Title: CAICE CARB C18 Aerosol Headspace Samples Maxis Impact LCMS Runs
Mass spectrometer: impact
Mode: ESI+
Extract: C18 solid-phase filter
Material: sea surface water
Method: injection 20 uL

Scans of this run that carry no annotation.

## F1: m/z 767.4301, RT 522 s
186.2382 14
186.9921 27
188.9670 14
266.8954 22
269.0071 18
357.1430 21
484.8375 15
525.2816 15
685.4342 100
686.4377 18

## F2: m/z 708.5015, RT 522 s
439.2050 23
495.2652 100
496.2704 47
551.3270 95
552.3302 55
607.3885 87
608.3951 63
663.4518 68
664.4550 52
665.4519 19

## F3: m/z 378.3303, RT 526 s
105.0027 10
129.9886 8
167.1245 8
210.1893 10
213.1663 9
264.9417 8
294.9513 10
335.1403 9
337.9405 8
378.3341 100

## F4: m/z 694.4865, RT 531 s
299.0063 32
495.2650 76
496.2593 42
551.3214 64
552.3315 49
607.3791 44
608.3903 52
663.4468 100
664.4496 38
665.4564 38

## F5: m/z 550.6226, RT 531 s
150.0760 12
172.9818 12
177.1096 10
184.8938 11
266.8931 13
268.2756 9
280.9582 10
406.8690 10
529.3085 12
550.6265 100

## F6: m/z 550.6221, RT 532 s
128.9498 17
156.1734 15
222.9652 18
280.2622 14
283.2027 14
296.2773 13
321.0665 13
340.6577 17
355.1628 14
550.6276 100

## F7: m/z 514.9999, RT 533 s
104.9919 20
128.9531 14
184.8940 52
186.9974 100
213.9915 14
265.1553 12
266.8972 16
269.0026 56
280.9754 13
451.1517 13

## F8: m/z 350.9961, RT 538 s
101.0287 8
104.9927 100
137.0957 8
164.8291 8
184.8906 35
186.9934 42
187.9966 11
266.8841 8
268.9934 7
349.1855 7

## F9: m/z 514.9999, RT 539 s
104.9912 63
132.9894 14
184.8936 21
186.8875 13
186.9971 100
267.9442 13
268.9997 51
270.0020 14
325.2494 14
431.2714 13

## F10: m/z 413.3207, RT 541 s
166.0852 58
196.0888 58
215.1279 55
226.0038 63
282.3041 58
309.3330 58
309.8368 55
310.3043 56
369.1260 100
371.1774 71

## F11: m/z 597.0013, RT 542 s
104.9903 12
186.9992 100
208.9747 12
228.2485 14
266.8904 15
266.9875 20
268.9994 52
270.0033 28
310.3191 12
348.8959 13

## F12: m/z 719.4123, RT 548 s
186.9961 27
228.9837 100
269.0016 17
279.9868 16
307.1217 29
324.9415 16
463.2103 17
474.2077 23
475.2029 16
617.0477 18

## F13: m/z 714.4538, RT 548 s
141.0669 23
159.0779 53
219.1821 15
269.0042 14
307.1304 100
308.1351 32
325.1443 25
363.1893 22
473.1917 84
474.1960 27

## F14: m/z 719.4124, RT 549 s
104.9931 99
219.1893 48
228.9897 100
269.0005 70
326.9458 41
392.9880 60
394.9778 43
443.2524 44
484.9530 44
532.8937 53

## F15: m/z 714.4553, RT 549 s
159.0785 32
254.9837 29
269.0048 68
307.1345 100
363.1903 28
417.8983 24
473.1943 40
552.3304 23
553.3434 30
610.3986 28

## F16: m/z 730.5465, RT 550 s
175.0942 10
186.9984 27
228.9853 10
266.9786 10
269.0018 18
596.7188 10
685.4348 35
686.4417 100
687.4491 44
688.4449 12

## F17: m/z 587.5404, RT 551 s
135.0082 9
164.9492 11
269.0009 11
295.0130 9
307.2763 7
346.7820 7
399.8177 8
468.2308 8
585.5366 12
587.5478 100

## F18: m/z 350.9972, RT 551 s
53.9508 16
83.9568 11
103.0799 13
104.9924 78
184.8907 60
185.8875 24
186.9970 100
225.9051 16
228.2033 13
269.0057 29

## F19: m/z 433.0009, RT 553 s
72.0672 11
91.0864 10
104.9911 100
128.9535 13
184.8884 46
186.9953 85
187.9986 10
214.9792 10
269.0041 23
294.8220 9

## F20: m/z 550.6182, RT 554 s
184.8924 100
186.9966 48
214.9676 85
227.1803 47
266.8942 48
271.2815 53
306.2074 47
346.7867 54
545.3785 49
547.3260 46

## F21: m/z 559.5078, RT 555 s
133.0929 43
134.0862 52
166.0982 46
184.8925 84
187.0031 70
202.9705 44
228.9857 96
268.9930 100
348.9010 69
449.6674 44

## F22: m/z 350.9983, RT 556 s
104.9917 100
128.9571 14
159.0926 13
160.1402 18
169.1231 12
184.8896 89
185.8899 31
186.0000 13
186.9956 84
225.9024 14

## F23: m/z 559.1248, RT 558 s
223.0628 13
225.0638 13
266.9998 11
269.0000 14
283.0519 22
287.0116 11
355.0759 12
356.0696 19
357.0714 24
559.1318 100

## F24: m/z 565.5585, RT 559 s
268.9972 20
281.3043 37
282.2818 66
299.3059 23
300.3146 30
309.3301 26
310.3115 100
311.3165 23
327.3433 20
401.3027 36

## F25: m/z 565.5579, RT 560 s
280.2333 15
282.2804 75
283.2910 26
299.3070 22
309.3269 20
310.3139 100
311.3166 19
327.3423 29
355.9404 16
529.9035 14

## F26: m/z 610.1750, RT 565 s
239.1048 32
281.3006 26
282.2823 100
299.0595 27
299.3132 48
309.3315 32
310.3143 36
311.3148 56
327.3370 68
565.5623 30

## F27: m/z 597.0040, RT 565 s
104.9960 31
186.8884 15
186.9995 100
266.9567 15
269.0025 62
282.2825 21
296.3145 13
312.3210 13
348.8870 27
458.4863 15

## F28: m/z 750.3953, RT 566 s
186.9934 20
228.9920 18
269.0030 41
630.8586 14
709.3831 100
710.3879 75
710.4529 17
711.3821 58
711.4649 19
712.3794 42

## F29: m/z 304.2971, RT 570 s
107.0035 9
117.0772 14
129.9847 13
147.0499 14
163.9350 11
175.0080 9
184.9028 12
200.1367 12
212.2377 100
213.2528 14

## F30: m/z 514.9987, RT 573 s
68.9119 18
84.0519 14
104.9919 70
129.8849 13
184.8907 34
186.9974 100
226.9773 14
269.0004 92
269.1414 14
471.3662 14

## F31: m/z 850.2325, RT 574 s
281.0594 23
299.0691 13
341.0218 14
355.0748 100
356.0750 35
371.1025 26
415.0405 12
429.0938 26
430.0939 13
685.4398 17

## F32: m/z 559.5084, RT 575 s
128.9573 8
133.0840 8
184.8958 9
188.1081 11
219.8853 9
221.1402 9
240.8623 9
266.8959 15
515.3057 9
559.5167 100

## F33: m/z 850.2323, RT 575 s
299.0655 41
341.0250 22
346.7980 25
355.0717 100
356.0758 32
371.1092 48
373.0879 20
429.0922 20
445.1243 22
686.4448 19

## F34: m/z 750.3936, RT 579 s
104.9931 8
228.9911 8
294.0010 10
344.7206 7
685.4381 8
709.3836 100
709.4651 7
710.3864 52
711.3871 55
712.3778 25

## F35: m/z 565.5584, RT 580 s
93.1192 17
281.2968 16
282.2820 81
283.2905 26
299.3039 52
309.3267 35
310.3127 100
311.3260 22
329.3486 17
523.3860 16

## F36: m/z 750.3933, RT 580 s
105.0440 8
149.0193 7
187.0043 10
227.2089 8
269.0125 8
693.3417 7
709.3870 100
710.3883 50
711.3832 43
712.3847 37

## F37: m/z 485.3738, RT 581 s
105.9938 10
129.9922 10
156.1407 9
177.0977 10
184.8931 10
211.9924 10
238.1140 10
395.1531 14
403.2381 10
485.3789 100

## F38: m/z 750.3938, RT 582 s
130.1525 6
133.0840 7
186.9940 6
227.2080 10
254.9883 8
709.3813 100
710.3851 44
710.5089 7
711.3843 44
712.3901 35

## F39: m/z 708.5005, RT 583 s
439.2054 17
495.2706 100
496.2728 34
551.3326 90
552.3342 40
607.3961 83
608.3948 26
663.4567 76
664.4571 38
665.4728 11

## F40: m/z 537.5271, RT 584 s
128.9514 13
184.8950 24
186.9983 24
212.0037 14
213.1323 13
224.9802 16
281.0412 20
282.2835 100
299.3083 28
371.1728 17

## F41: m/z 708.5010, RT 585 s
439.2055 22
495.2697 88
496.2721 29
551.3321 100
552.3350 35
607.3956 85
608.3980 38
609.4005 9
663.4589 70
664.4608 35

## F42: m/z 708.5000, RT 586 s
439.2057 20
495.2706 86
496.2729 23
551.3321 100
552.3354 28
607.3930 63
608.3981 25
663.4577 52
664.4613 23
665.4659 11

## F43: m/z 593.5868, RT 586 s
184.8887 17
186.9914 20
268.9992 19
282.2789 19
294.2433 20
309.3311 19
310.3147 100
311.3213 20
327.3411 45
590.5569 19

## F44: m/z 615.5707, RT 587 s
137.1362 64
184.8924 78
239.0701 67
244.9662 70
311.3236 94
312.3161 76
346.8001 91
355.0797 73
356.0621 76
373.8853 100

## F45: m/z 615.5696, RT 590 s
104.9947 59
177.0072 60
186.9979 72
197.1540 66
227.2001 89
228.1945 60
282.2889 59
283.2822 100
310.3272 60
613.6247 61

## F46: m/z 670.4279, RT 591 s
155.9975 17
311.3051 19
457.1923 27
513.2578 100
514.2659 20
569.3186 56
570.3220 47
622.0317 20
625.3795 40
626.3860 43

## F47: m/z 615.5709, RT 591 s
111.1190 60
133.0835 100
166.0903 56
187.0000 62
213.9715 58
228.9850 67
282.3007 62
313.9209 62
324.1711 57
541.3965 58

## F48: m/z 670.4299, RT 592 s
197.2348 16
346.8116 16
512.9413 16
513.2561 100
514.2625 22
569.3215 56
570.3315 54
625.3817 27
626.3779 22
627.3973 21

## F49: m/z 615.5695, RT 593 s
133.0858 100
141.1678 65
155.0947 64
173.1001 62
177.1175 66
239.1364 63
287.0009 57
289.0899 57
333.2017 96
425.2760 58

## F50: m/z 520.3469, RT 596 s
251.0465 23
252.0473 26
307.1109 65
363.1722 100
364.1764 33
419.2398 54
420.2341 21
475.3009 32
517.3759 20
518.3726 23

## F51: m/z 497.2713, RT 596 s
106.9662 24
186.9933 44
252.0432 23
254.9908 24
283.2742 24
364.1660 22
385.1446 35
410.6743 24
441.2205 100
494.5733 27

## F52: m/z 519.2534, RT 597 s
251.0506 23
307.1107 53
363.1728 100
364.1762 21
372.1786 17
419.2359 43
420.2452 12
475.2951 19
476.3062 12
517.3866 20

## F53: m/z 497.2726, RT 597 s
281.8604 22
283.8703 25
309.1140 26
316.1945 22
386.1639 37
413.3221 24
441.2184 98
442.2238 100
477.2854 25
495.5619 22

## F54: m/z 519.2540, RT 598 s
251.0497 34
268.9983 9
307.1115 51
363.1750 100
364.1782 33
419.2370 26
419.2964 9
420.2398 25
475.2955 11
516.4337 11

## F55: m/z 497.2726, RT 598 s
164.9597 12
226.8538 14
253.0448 12
307.1234 13
309.1282 17
364.1810 23
408.4930 13
441.2173 100
442.2226 32
494.5565 13

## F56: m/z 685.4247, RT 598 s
495.3439 7
496.2747 11
519.2618 100
520.2692 29
521.2726 16
553.3360 11
609.3941 9
683.2418 8
683.2746 15
683.4477 7

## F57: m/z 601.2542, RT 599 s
102.1273 3
184.8926 6
206.7932 4
228.9915 4
255.2370 4
519.2628 100
520.2663 33
521.2664 13
557.3558 4
599.3896 4

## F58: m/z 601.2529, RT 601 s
133.0837 11
256.2338 7
299.3153 8
371.1777 8
519.2626 100
519.3262 11
520.2688 31
521.2596 11
583.4599 9
598.3476 9

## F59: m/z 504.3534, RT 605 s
184.8895 7
235.0538 22
291.1167 54
292.1171 8
347.1801 100
348.1809 26
349.1890 8
403.2395 31
404.2375 7
459.3079 8

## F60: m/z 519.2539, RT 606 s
184.8920 7
266.9032 8
307.1139 12
347.1801 7
363.1762 17
419.2379 8
473.3308 6
481.2903 12
482.2798 7
519.2598 100

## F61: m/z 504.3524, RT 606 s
124.0791 20
235.0547 30
236.9981 21
285.1547 19
291.1190 100
347.1773 91
348.1852 27
363.1798 20
393.2264 26
403.2423 24

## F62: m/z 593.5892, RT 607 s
184.8920 14
211.9954 14
266.9014 16
269.0030 32
309.3275 46
310.3149 100
311.3232 23
312.3238 20
327.3369 17
593.5942 19

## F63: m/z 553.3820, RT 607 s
111.0857 9
185.1929 9
225.0427 9
282.2765 15
298.3539 14
313.1798 32
314.1859 12
550.6284 100
551.6351 71
553.3874 21

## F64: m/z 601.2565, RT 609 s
116.0700 9
119.0627 10
122.0650 10
197.0371 10
246.2213 11
517.2617 9
519.2620 100
520.2638 29
520.3331 9
521.2670 9

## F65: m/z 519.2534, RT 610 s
184.8918 100
204.1051 34
275.1698 33
357.1529 39
362.2101 38
363.1781 53
397.3328 36
419.2472 39
476.3034 39
517.3741 92

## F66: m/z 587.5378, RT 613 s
129.9846 61
177.1188 83
283.2861 94
289.1484 64
291.2283 56
319.0229 57
427.3180 59
519.2389 81
539.5353 76
585.5370 100

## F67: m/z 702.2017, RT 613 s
223.0669 49
267.0007 28
281.0528 40
299.0667 50
341.0186 32
355.0729 100
356.0743 37
357.0698 22
359.0321 44
371.1051 27

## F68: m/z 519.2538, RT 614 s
104.9950 67
252.0562 85
284.8465 55
291.8895 55
307.1067 79
363.1760 100
364.1761 56
379.0078 56
476.2960 84
517.3687 98

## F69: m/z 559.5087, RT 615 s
129.9866 6
144.9877 5
226.0459 5
286.9911 5
298.3423 4
347.2640 5
520.2639 5
528.4143 5
551.2759 5
557.4410 100

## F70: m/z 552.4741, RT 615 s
97.1003 9
133.0832 7
177.1194 6
184.8892 6
254.2508 7
283.1690 9
313.1831 15
385.1728 10
391.2446 6
550.6303 100

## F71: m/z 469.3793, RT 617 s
70.9002 11
142.0927 14
184.8862 26
255.0634 14
257.2435 14
361.0755 13
385.1759 15
430.8588 14
466.4984 12
469.3852 100

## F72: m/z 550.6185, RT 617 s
131.0701 77
184.8868 63
223.0598 68
223.9070 63
251.0398 63
263.1922 67
283.1744 68
298.3491 85
385.1829 94
469.3849 100

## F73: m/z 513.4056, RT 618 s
177.1208 13
184.8886 19
186.9979 21
201.8555 13
226.2609 14
257.0901 13
266.1116 13
266.8940 16
510.8358 14
513.4108 100

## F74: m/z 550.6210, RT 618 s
107.0731 67
282.2659 69
282.8222 64
283.0597 75
284.8323 75
295.3172 78
385.1850 100
403.1808 65
469.3880 61
480.9583 66

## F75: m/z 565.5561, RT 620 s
123.1218 24
129.9908 16
281.2931 18
282.2801 100
283.2870 41
300.3130 16
309.3300 18
310.3141 84
327.3360 18
328.3444 29

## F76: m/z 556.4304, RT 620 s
109.1097 75
185.8917 69
207.0421 81
254.2623 74
255.2460 84
273.2768 70
299.0164 65
302.2504 73
371.0976 73
478.8740 100

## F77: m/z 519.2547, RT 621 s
129.9892 49
132.1517 51
208.0819 56
268.2671 52
307.1043 94
357.1477 74
358.1773 62
363.1736 100
517.2868 54
517.3862 80

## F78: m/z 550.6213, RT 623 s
127.1503 63
129.9935 67
133.0861 58
223.0574 79
282.2702 91
296.2626 77
299.3294 58
313.1902 100
319.8649 62
548.9797 66

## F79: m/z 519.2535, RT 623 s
184.8938 85
227.2016 48
303.1950 47
315.1382 51
357.1837 50
358.2405 47
363.1779 99
441.2699 53
517.3715 100
517.4041 88

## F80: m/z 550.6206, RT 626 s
169.9028 7
187.0026 7
296.2552 9
296.2826 8
298.3517 20
314.2462 7
314.2780 8
355.0617 8
471.3402 7
550.6277 100

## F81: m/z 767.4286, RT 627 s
102.1272 19
199.1729 8
268.9937 5
293.9949 6
313.1827 5
322.2134 6
685.4376 100
686.4450 35
687.4418 12
688.1573 5

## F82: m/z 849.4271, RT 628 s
186.9960 12
189.1520 5
355.0611 6
371.1029 5
582.3778 5
685.4381 100
686.4411 40
686.5146 5
687.4503 6
688.4476 5

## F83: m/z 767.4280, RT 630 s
102.1272 11
108.0844 3
227.2055 3
432.1173 4
685.4402 100
686.4428 53
687.3359 4
687.4434 18
703.4698 3
727.3984 4

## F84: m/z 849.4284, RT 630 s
186.9980 7
188.1410 4
189.1378 7
371.2409 4
373.8970 3
685.2667 3
685.4409 100
686.4437 47
687.4531 17
688.4519 5

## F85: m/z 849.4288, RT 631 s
104.9932 9
115.0764 3
184.1561 3
186.1291 6
186.9967 7
685.4410 100
686.4448 80
686.5396 5
687.4497 17
703.4587 3

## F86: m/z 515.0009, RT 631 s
104.9927 41
162.9974 8
184.8933 27
185.8954 9
186.9990 100
187.9982 24
266.8944 9
267.8909 7
269.0026 48
270.0053 13

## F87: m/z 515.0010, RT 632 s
104.9934 64
105.9825 6
132.0709 6
184.8941 12
185.8945 12
186.9989 100
188.0004 6
266.8994 17
269.0032 57
513.4169 7

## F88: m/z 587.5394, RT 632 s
185.8856 37
187.0006 100
230.9994 31
259.1480 35
266.8942 32
268.9975 33
269.0655 36
284.2890 36
383.7609 34
476.5220 32

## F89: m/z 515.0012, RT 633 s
104.9947 37
105.9968 4
184.8937 14
185.8929 6
186.9996 100
188.0006 7
224.8904 4
266.8936 12
269.0052 50
270.0083 7

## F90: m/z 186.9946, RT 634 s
48.0567 10
104.9927 100
105.9976 16
107.9692 12
129.0668 10
155.0693 10
158.1125 11
160.1093 21
171.1047 16
174.1108 11

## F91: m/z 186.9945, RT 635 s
104.9933 100
105.9921 8
120.1114 9
143.0911 10
147.0984 7
160.1134 9
170.1029 9
171.1026 10
173.1221 8
174.1159 12

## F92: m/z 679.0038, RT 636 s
104.9929 14
186.9979 56
269.0026 100
270.0054 9
433.0064 13
495.2709 19
551.3328 15
607.3956 12
608.3962 8
663.4582 13

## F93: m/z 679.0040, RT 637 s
104.9918 10
186.9978 52
187.9978 5
269.0016 100
270.0031 8
351.0033 6
433.0091 11
495.2696 9
551.3326 8
607.3925 7

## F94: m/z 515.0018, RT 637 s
104.9925 56
105.9950 2
184.8904 3
186.9976 100
188.0012 3
269.0016 50
270.0057 4

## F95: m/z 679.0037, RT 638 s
104.9915 10
186.9982 55
269.0016 100
270.0048 8
351.0045 5
433.0061 12
495.2696 8
551.3309 6
607.3909 10
608.4000 4

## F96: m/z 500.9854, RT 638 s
104.9929 34
105.9989 2
172.9818 10
184.8885 3
186.9976 100
187.9989 4
254.9859 9
255.9887 3
269.0022 21
270.0064 5

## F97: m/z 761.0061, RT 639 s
104.9920 10
186.9970 57
188.0034 6
269.0016 100
270.0045 8
271.0060 5
284.9744 3
351.0015 11
433.0053 16
515.0065 8

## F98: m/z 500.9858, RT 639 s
104.9921 53
115.0609 3
172.9815 19
184.8886 4
186.9977 100
188.0029 5
254.9861 23
255.9890 4
269.0017 34
270.0047 6

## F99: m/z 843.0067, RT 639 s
104.9914 4
186.9966 21
269.0007 100
270.0041 11
351.0022 10
433.0061 38
434.0105 5
512.9139 4
515.0092 19
516.0151 4

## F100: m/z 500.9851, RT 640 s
104.9923 65
109.1470 3
172.9819 11
184.8878 7
186.9977 100
187.9977 5
254.9837 18
269.0004 46
270.0038 7
318.9015 3
